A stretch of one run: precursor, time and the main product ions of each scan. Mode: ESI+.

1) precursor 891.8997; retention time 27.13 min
341.6692 999
605.6236 547
606.2354 608

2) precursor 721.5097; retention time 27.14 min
184.1149 907
185.1565 218
312.3353 163
363.4482 162
364.2920 462
397.3917 493
433.3322 156
437.4020 249
438.5129 161
443.7033 157
463.6696 154
465.3137 392
479.3401 247
491.3829 168
580.8414 254
597.6848 326
623.5656 170
634.8505 199
636.5452 313
639.5735 294
660.7491 416
661.5645 217
663.4467 732
668.7571 195
675.8276 183
702.7001 818
703.8834 999
704.8130 282

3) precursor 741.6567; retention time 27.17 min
356.1730 69
386.4745 52
404.1979 62
463.3281 56
467.4468 70
468.5587 114
489.3747 62
495.4877 99
496.4791 232
517.1898 55
524.7054 97
538.8522 60
593.5802 52
597.6440 56
600.7699 101
613.6732 52
621.6642 123
636.5164 55
644.6294 57
657.8994 53
681.5162 117
682.5721 189
683.5317 230
695.4255 55
698.3085 56
722.6430 100
723.7863 999
724.7321 69

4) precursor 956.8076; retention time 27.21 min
405.2374 87
478.3442 76
496.3723 58
522.3422 49
605.7426 47
625.5699 66
644.5337 39
648.6030 36
657.5613 333
658.5891 139
671.6157 37
672.4763 136
673.4440 118
674.5225 158
675.5095 86
692.6766 80
699.6305 64
700.5400 113
718.6607 142
746.6874 80
773.8372 74
896.7632 61
897.9042 53
910.8592 47
913.8680 57
938.0040 54
938.8845 132
956.8075 999

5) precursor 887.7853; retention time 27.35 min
95.0865 156
101.9026 152
117.8759 155
121.8856 181
159.0572 159
184.0743 999
194.9716 188
200.8133 212
308.9966 202
314.8125 213
390.1664 190
443.6787 177
453.4028 195
471.2401 187
490.2809 298
537.4946 435
601.5745 183
609.4883 290
645.4857 219
646.2329 185
711.0170 192
816.8571 192
827.7144 218

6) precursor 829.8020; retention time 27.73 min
95.0859 74
97.1020 19
109.1017 48
111.1176 19
121.1017 21
123.1174 29
135.1175 22
137.1331 17
149.1331 12
207.2117 15
225.2224 124
254.2870 28
272.2979 88
299.2593 26
346.3343 11
523.4745 407
524.4775 16
569.5443 11
570.5500 999

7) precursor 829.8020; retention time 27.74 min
523.8134 999
524.5694 14
569.8975 149
570.6556 788
571.2749 552
572.5073 12
812.8442 64

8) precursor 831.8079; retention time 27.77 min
523.5196 104
524.5570 248
525.5596 193
547.5678 11
549.7047 13
569.6999 17
570.7247 369
571.6434 999
572.6307 846
573.6407 14
574.6071 13
575.5886 41
577.5705 13
603.6445 15
813.2142 12
813.9200 37
814.8513 47

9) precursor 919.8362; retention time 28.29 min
268.2539 56
344.2872 75
355.2755 47
369.4306 101
553.5589 69
577.9708 107
587.6567 57
589.9396 47
591.6176 83
593.6974 169
599.5365 167
605.6845 132
613.5231 255
615.6261 447
622.1108 100
623.6214 140
632.7709 114
633.7576 533
635.5560 999
637.5915 421
649.6714 882
651.6135 185
662.6879 73
663.6219 579
677.5928 63
754.3165 55
787.7867 73
877.8292 67

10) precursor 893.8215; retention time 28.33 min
95.0856 43
95.9848 30
97.1018 37
109.1014 33
135.9699 20
268.3009 75
269.3052 26
289.2522 56
313.2529 30
338.3068 67
339.3103 64
340.3189 61
341.3543 999
342.3575 475
343.3599 144
565.5153 23
587.4981 21
592.5405 51
593.2441 20
593.5466 92
594.5483 64
605.6115 116
606.6076 395
607.6115 586
609.4867 22
615.5426 27
637.5192 58
701.5920 29

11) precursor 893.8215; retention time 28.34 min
268.2985 38
269.2766 29
289.3076 22
341.3436 748
342.4038 421
553.5668 20
563.7217 25
565.5491 22
587.5751 48
591.5496 79
592.6315 227
593.6246 409
594.5980 300
601.6161 67
603.7157 32
604.5685 118
605.6400 547
606.6752 999
607.6695 730
609.5872 132
611.6382 79
623.5188 71
625.7429 25
637.7020 129
638.7165 29
859.0503 22
875.7835 97
876.8389 134

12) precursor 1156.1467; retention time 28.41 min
268.3016 90
269.3049 21
338.3075 242
339.3107 58
587.5911 15
605.6018 999
605.7495 12
606.6049 601
607.6077 17
1156.1460 20

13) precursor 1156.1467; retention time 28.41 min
338.3691 157
587.6913 25
605.7348 999
606.4001 350
1138.1503 108

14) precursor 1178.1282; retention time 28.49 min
130.9039 53
131.0153 45
131.1267 7
840.8278 6
1160.1191 10
1178.1287 999

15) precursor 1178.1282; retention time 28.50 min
841.0446 787
842.1216 366
1160.3594 719
1161.4000 999

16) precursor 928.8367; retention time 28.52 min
93.0705 332
98.9303 264
110.1467 258
184.0747 999
217.1994 327
223.0923 251
238.2637 330
245.8460 271
248.7330 454
278.2457 299
300.6806 271
361.0189 284
516.0009 477
534.0335 298
579.5419 437
582.6214 269
605.5569 613
627.5372 508
742.3223 328
766.0317 344
809.3569 504
870.7614 510

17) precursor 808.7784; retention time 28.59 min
251.9625 48
509.5114 152
523.5410 125
535.5705 553
537.5269 621
540.6876 48
549.5547 183
551.5900 55
563.5276 220
625.5994 198
637.5494 52
640.0131 48
652.4816 54
662.2477 40
667.6179 200
682.3094 51
699.8549 37
723.8439 101
748.1677 75
749.4971 999
750.5170 298
751.2917 37
781.9709 40
788.3727 36
790.1332 59
790.8734 168
791.8575 132
808.7883 563

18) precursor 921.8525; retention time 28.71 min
399.3467 99
437.4349 92
467.5387 92
527.5640 85
563.7249 438
579.6045 162
581.6827 139
583.6508 136
601.6362 323
603.7592 144
605.6752 271
617.6755 129
621.7093 220
623.6100 173
625.6515 240
634.9724 106
637.7229 355
639.5076 999
651.6381 333
652.7355 129
665.6852 495
676.5092 177
679.6913 131
685.7955 94
699.8612 84
741.9656 112
903.7990 153
904.9555 217

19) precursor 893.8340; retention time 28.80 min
341.4080 170
342.4052 100
563.6701 12
564.6707 15
565.6397 97
566.6290 197
577.6632 150
578.6138 237
579.4869 20
580.6440 19
588.6070 12
591.6204 446
592.6300 859
593.6492 472
594.6196 806
605.6300 474
606.6570 999
607.6528 159
609.6194 19
610.6617 33
611.6893 13
619.6372 195
620.6412 362
621.5980 21
633.6641 10
634.6898 21
876.0049 26
876.9709 143

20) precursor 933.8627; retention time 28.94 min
249.0228 36
327.1598 45
549.4527 38
577.5615 61
578.8427 52
603.6440 81
605.6823 85
606.5380 83
607.4936 39
618.6008 45
623.6586 73
627.6879 78
631.5783 99
632.5735 43
633.7820 111
634.7521 129
646.6263 108
649.4752 251
651.6539 105
660.6508 38
663.0696 37
873.8433 56
875.5300 35
897.2703 45
898.7679 78
916.0464 219
916.8260 489
933.8578 999

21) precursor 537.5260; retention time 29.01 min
99.1199 205
111.1341 56
113.0740 147
122.1284 26
127.0369 125
137.1265 79
141.0734 246
151.1514 63
155.1310 253
169.0806 190
179.2260 53
183.2260 155
193.2178 31
225.2041 391
239.2269 220
257.2909 67
263.2872 330
279.9643 66
281.1954 999
282.2758 101
297.3146 351
299.3562 88
309.2875 67
477.2021 45
479.4289 26
504.1670 39
519.4232 137
520.1838 77

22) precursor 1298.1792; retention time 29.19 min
114.1004 612
150.8203 648
197.1308 576
217.9309 613
226.0539 618
294.0827 536
327.1662 562
392.8859 719
411.9800 611
478.4465 630
513.6047 632
579.6609 734
653.6606 631
673.5305 568
676.7854 624
681.8129 601
705.8984 716
732.9291 626
834.6177 614
844.9207 577
890.5392 665
958.4279 999
967.4484 700
1051.9055 620
1144.8562 689
1183.2343 627
1261.2927 683

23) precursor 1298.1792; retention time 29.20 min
509.3062 141
963.8762 128
978.1103 141
1041.8838 114
1044.8103 252
1046.1063 192
1084.1064 261
1103.2200 138
1152.8043 122
1165.3102 154
1206.9741 275
1215.7091 108
1229.1573 140
1238.2986 160
1239.9724 432
1242.3085 195
1248.9862 505
1250.2405 221
1252.0739 228
1253.0577 111
1261.6403 154
1267.3602 205
1268.2247 279
1279.0614 999
1279.9415 534
1281.1447 706
1282.2189 542
1283.1344 147

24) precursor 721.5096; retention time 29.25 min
183.9929 676
184.9735 290
246.2085 197
351.3005 147
354.3745 169
357.8842 150
365.3760 256
367.3353 162
397.3521 267
437.3035 207
508.8566 278
578.5130 206
597.5845 229
605.5151 396
623.5359 165
634.6153 172
636.2292 370
639.3967 394
653.5153 267
660.7773 181
661.5446 703
663.4515 999
665.4534 155
675.5350 230
680.0344 302
691.5295 175
702.7519 315
703.6191 866

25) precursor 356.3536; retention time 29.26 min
88.0384 77
177.1709 214
252.2358 69
283.3250 75
299.0561 41
337.2933 55
356.3582 999

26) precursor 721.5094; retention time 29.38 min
183.9863 510
313.2222 202
397.3918 905
401.4328 179
415.4684 243
437.3315 385
465.3098 265
475.5742 172
493.3318 169
511.5549 191
520.5420 186
527.7550 183
529.3917 260
571.6552 220
591.5155 235
597.6165 321
603.6389 236
605.5400 302
623.5534 214
638.5158 344
661.4349 988
663.4888 999
665.7444 201
674.8032 185
677.7850 202
694.6479 201
702.8793 651
703.8240 476

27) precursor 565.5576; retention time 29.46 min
113.1340 151
123.1078 97
127.0466 175
137.0983 68
141.1066 238
155.1690 246
169.2106 326
183.1004 265
211.2254 109
225.1785 193
251.9110 47
253.1391 271
257.2422 84
267.2421 65
281.3080 599
282.2537 60
285.2952 68
297.3008 470
299.3475 87
309.2656 999
310.3459 83
323.3356 41
325.2370 217
327.3330 164
483.2802 47
505.4083 46
507.4158 62
547.5709 151

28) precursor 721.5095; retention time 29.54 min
184.0246 999
312.8666 250
329.1969 128
364.3969 239
397.2145 414
437.0658 222
438.0062 384
454.2776 133
462.9894 125
493.3592 195
539.9527 137
565.6498 199
579.1528 168
595.4990 179
597.5856 255
629.0457 137
636.5831 180
637.6578 129
639.1592 390
658.8114 131
661.6024 310
663.4949 726
675.3072 259
678.8618 125
687.2236 349
692.7896 154
702.6895 294
703.6933 841

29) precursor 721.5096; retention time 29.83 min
184.0408 522
217.1586 116
269.3322 111
347.2127 124
352.7845 129
357.2742 117
397.3586 389
437.3730 253
563.6265 134
573.6065 127
585.1314 153
595.2696 141
597.6718 150
616.5125 112
635.7802 244
636.4711 307
639.1386 177
653.3738 168
661.2219 259
661.8414 412
663.3796 518
679.2668 118
680.3365 114
688.4343 123
691.3268 133
702.6349 381
703.7280 999
704.4590 116

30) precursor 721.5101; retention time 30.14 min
184.0446 350
283.1889 130
310.1705 173
362.4008 158
363.3708 131
365.3617 178
366.3239 148
397.2845 657
410.3896 113
437.2720 254
439.4981 116
465.2733 344
475.4039 147
525.5735 121
548.8017 197
555.4963 109
570.6977 139
581.0685 118
595.2863 104
636.4570 188
639.2297 668
646.0618 138
660.9485 368
661.6304 367
662.5692 423
663.5581 999
702.7658 421
703.6573 154

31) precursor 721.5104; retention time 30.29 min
184.0336 540
214.9997 183
382.3962 134
383.9548 164
397.3209 473
437.0055 327
477.4519 147
503.1233 186
539.4700 140
547.8101 214
556.7968 162
571.0364 215
581.3124 136
597.6176 156
605.2726 195
633.4067 158
636.4526 311
639.0978 999
648.5276 204
653.1718 556
660.9847 319
661.6336 714
662.5829 242
663.5464 673
675.6903 155
702.7099 410
703.8379 394
704.5496 140

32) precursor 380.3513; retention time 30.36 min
97.0701 180
101.1309 130
102.0922 122
117.9054 72
144.0955 194
193.0177 86
208.1893 86
227.1642 83
240.3032 430
248.2399 141
250.2219 375
267.3149 82
268.2424 155
279.2456 210
287.2747 186
288.2337 152
292.1334 137
298.1967 244
312.1714 167
317.3114 122
319.9901 999
322.1817 258
324.0836 130
344.3045 484
352.4336 132
362.4026 928
363.3063 799
380.3540 743

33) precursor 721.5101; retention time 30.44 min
184.0810 815
397.1916 398
437.2329 571
461.3710 230
465.1429 305
499.5131 164
513.2245 244
540.4519 159
543.6532 174
557.4883 174
581.2209 206
595.3975 207
597.5803 183
605.3569 176
632.4362 146
636.0158 534
636.7244 256
639.2689 999
649.7030 309
653.3967 234
660.4530 151
661.4485 807
663.3826 483
675.2261 236
685.7403 165
692.6354 168
702.5955 526
703.7541 683

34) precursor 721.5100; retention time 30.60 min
177.1165 221
183.9753 999
397.3232 873
437.2873 225
465.3344 557
495.2916 342
503.0991 254
557.3128 237
571.1029 377
575.0498 201
576.8969 219
601.5914 227
603.7922 232
605.4139 187
621.3365 233
636.4442 337
638.7254 415
639.4597 782
653.3419 494
658.7391 241
661.6055 431
663.6525 497
668.5521 202
678.4529 225
685.8455 210
702.6500 329
703.5519 458
704.1883 250

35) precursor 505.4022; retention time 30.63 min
178.0871 125
240.0447 121
245.0631 111
253.1563 285
277.2233 200
355.1296 232
361.3787 147
365.1854 260
375.3495 167
379.2675 131
386.2543 133
387.3176 261
403.4499 171
417.4806 236
420.3558 151
423.0787 999
424.1358 219
427.2709 145
431.4382 121
432.8475 175
437.1896 382
445.4629 321
447.2520 389
448.4206 165
470.4724 138
486.5646 244
487.5638 978
488.5312 657

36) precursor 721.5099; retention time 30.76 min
184.1960 284
366.4146 250
397.4307 347
437.4067 190
455.4708 117
464.0320 184
479.3679 156
503.3899 189
518.6913 257
535.2127 130
547.5306 124
562.4954 145
575.7606 115
577.0278 148
581.5231 381
594.9425 237
631.4290 124
638.8392 174
639.6355 304
653.0560 999
661.0341 157
661.6711 390
663.4854 453
677.7654 123
685.5414 373
702.7144 332
703.6663 329
704.7292 313

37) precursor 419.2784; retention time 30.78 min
148.9934 55
187.1167 60
221.1322 20
233.1390 66
255.0272 650
268.2646 48
269.0317 999
271.1152 38
275.2434 65
288.9201 20
293.1692 80
301.2703 68
303.0748 31
305.2457 23
307.2407 26
319.3867 21
329.3938 22
331.3279 40
334.1161 24
345.4246 20
346.3729 21
351.0737 99
358.3267 23
359.2703 128
361.2583 104
363.4070 33
401.4083 254
402.3067 61

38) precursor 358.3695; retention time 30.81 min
88.0643 385
107.1099 357
123.1035 256
211.9920 203
229.1832 89
259.2038 304
260.2675 95
272.2382 674
298.2389 999
315.3861 408

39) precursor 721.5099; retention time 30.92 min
184.0923 483
351.3092 198
364.3092 235
392.0891 186
405.6931 123
415.1003 121
437.3207 195
513.4871 116
554.5906 221
584.9300 123
597.6359 116
604.4290 135
623.6284 211
633.5573 114
635.5707 179
636.3916 115
638.9941 312
639.6995 183
647.4931 206
652.8684 492
661.4634 999
662.8821 121
663.6370 407
664.8982 146
686.7223 169
702.5380 247
703.5656 185
704.3693 125

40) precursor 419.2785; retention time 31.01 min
99.0977 29
127.1370 71
148.9487 178
229.2229 24
244.9606 19
253.7634 20
254.9596 673
261.2078 16
265.2769 66
269.0022 999
275.1129 90
279.0625 38
293.1638 57
301.3113 40
303.0738 38
323.2809 17
333.9667 17
336.3737 117
337.2243 84
351.0848 67
359.1639 132
361.1207 80
378.2291 21
382.6919 46
383.3607 47
400.4233 74
401.4238 248
402.3777 33

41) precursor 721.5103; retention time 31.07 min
184.1334 537
364.3413 455
384.4443 170
397.3452 960
465.4270 553
493.2147 224
512.8369 163
533.4569 164
571.1194 229
573.4945 415
578.3051 164
581.4229 369
597.4511 341
602.9645 247
621.3823 280
633.7010 159
636.4552 762
639.1695 977
647.5356 285
650.5489 182
653.2984 999
661.5739 597
663.5447 427
674.4346 180
675.5772 221
686.2156 270
702.7676 560
703.8860 531

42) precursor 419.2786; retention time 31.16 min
127.0605 42
149.0805 67
174.9844 10
187.1324 28
197.0018 13
255.0295 669
269.0197 999
275.1512 86
279.1974 17
293.2868 86
301.3387 52
303.2820 30
331.3279 12
332.3322 12
334.1189 54
335.3753 23
336.3914 97
337.3536 112
351.1131 15
358.7221 45
361.1579 51
362.3583 16
377.2682 17
383.7437 34
401.4452 193
402.3145 19

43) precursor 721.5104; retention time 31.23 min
178.1437 115
184.1136 300
353.3239 134
397.7454 197
415.4465 142
429.4316 175
437.3465 284
475.2641 142
557.1251 255
571.0955 325
579.1884 226
581.1662 335
595.3550 278
597.5832 187
601.5230 134
615.4108 297
616.5344 138
618.6152 171
633.4538 168
639.2667 453
651.8290 161
653.2300 763
661.0934 232
661.8478 180
663.6119 877
686.8369 156
702.6149 429
703.7515 999

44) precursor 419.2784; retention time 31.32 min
85.1150 38
127.1588 96
149.0573 79
213.1474 15
253.0077 23
254.9497 626
261.2154 29
263.1824 27
265.2238 15
268.9777 999
273.2376 14
275.1016 63
278.8467 34
293.2224 44
301.2232 71
333.9432 14
336.4036 99
337.1841 191
347.3970 15
351.0552 67
361.1505 63
363.1054 14
373.4030 14
383.3869 26
395.2275 14
400.4763 79
401.4104 129
402.3525 37

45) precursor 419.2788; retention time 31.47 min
85.0564 42
127.1690 107
149.0870 53
186.9618 25
189.1356 26
247.2993 36
253.7769 19
255.0160 665
256.1570 28
269.0661 999
275.1592 138
279.0504 31
293.2557 37
301.2979 37
305.2380 16
329.3470 25
334.3435 19
336.3878 70
337.2104 140
338.4081 17
351.1578 94
360.4330 20
361.3197 52
363.3602 20
383.4425 23
400.4646 52
401.4425 94
403.3371 17

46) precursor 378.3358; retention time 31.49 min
109.1041 89
122.1657 88
138.0182 110
164.1329 187
209.0909 77
248.2300 111
251.1924 117
260.1876 77
262.2834 279
263.2146 173
293.0380 254
301.2673 112
305.3120 159
310.1190 162
315.1570 273
316.3716 117
317.8925 117
320.3687 654
321.2291 199
334.1389 167
334.9301 202
337.1015 236
341.7654 476
343.0697 146
360.0634 999
360.7720 249
361.3957 486
378.3330 819

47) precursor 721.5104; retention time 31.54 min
184.0467 391
283.3053 124
293.9977 208
348.9678 136
352.2988 125
365.3874 207
397.2863 556
437.2944 328
464.2794 126
495.2219 154
549.5534 135
581.1420 465
590.4721 122
595.0666 264
601.4995 306
605.5135 200
609.3726 139
623.4169 165
636.5684 271
639.0168 999
639.8978 128
653.2700 340
661.0095 770
661.8812 311
663.4468 459
677.2200 318
703.3827 300
704.4786 128

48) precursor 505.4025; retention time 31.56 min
253.1475 83
255.0963 148
266.3189 105
269.0942 86
321.2794 75
355.1841 301
369.0483 76
379.2759 105
389.2488 163
405.2977 364
417.2898 188
420.1469 91
420.9050 82
423.1689 779
423.9697 108
431.3733 296
434.6969 75
436.0321 124
437.1354 489
443.4479 126
445.2738 484
447.3187 382
448.4081 144
449.4464 108
463.3488 103
474.7515 84
487.4171 999
488.4571 593

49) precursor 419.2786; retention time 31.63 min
85.1113 55
127.1223 67
149.1041 102
181.2003 15
187.0692 25
217.2631 20
247.0911 33
254.9828 767
268.9893 999
275.0905 115
278.9742 13
283.1052 13
291.3432 17
293.2505 97
301.3179 36
303.1224 34
317.2791 12
329.2194 20
337.1625 151
348.6670 53
351.1830 110
361.2932 39
363.3521 26
366.1638 17
383.3117 26

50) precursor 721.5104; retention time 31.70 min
184.1391 159
191.0454 140
230.9105 117
353.2906 129
397.3214 320
404.7919 159
414.9948 147
437.2450 244
438.4313 164
449.3489 137
465.4146 151
476.3560 162
557.4514 207
571.2410 214
581.2383 146
585.2244 131
597.4462 174
623.4788 246
633.6954 110
635.7206 119
636.4652 154
639.1814 999
653.0679 837
661.5981 867
663.3826 731
702.6446 334
703.7606 348
704.5251 330

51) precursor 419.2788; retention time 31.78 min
71.0845 13
110.1059 12
127.1389 89
149.1814 55
166.9330 30
177.1720 20
187.1092 29
255.0267 759
269.0594 999
275.2021 102
289.3408 21
290.8271 12
293.2482 93
295.3546 27
301.1895 25
303.3698 23
307.2344 12
330.2685 14
337.3463 173
351.1510 74
359.3219 64
361.2834 48
363.3333 14
373.3448 14
377.4292 12
378.2408 16
400.4782 37
401.4596 36

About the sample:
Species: Homo sapiens
MS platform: LTQ Orbitrap Velos
Run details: time: 48 h; material: cells; treatment: viral protein NSP1 plasmid; strain: HEK293T
Project: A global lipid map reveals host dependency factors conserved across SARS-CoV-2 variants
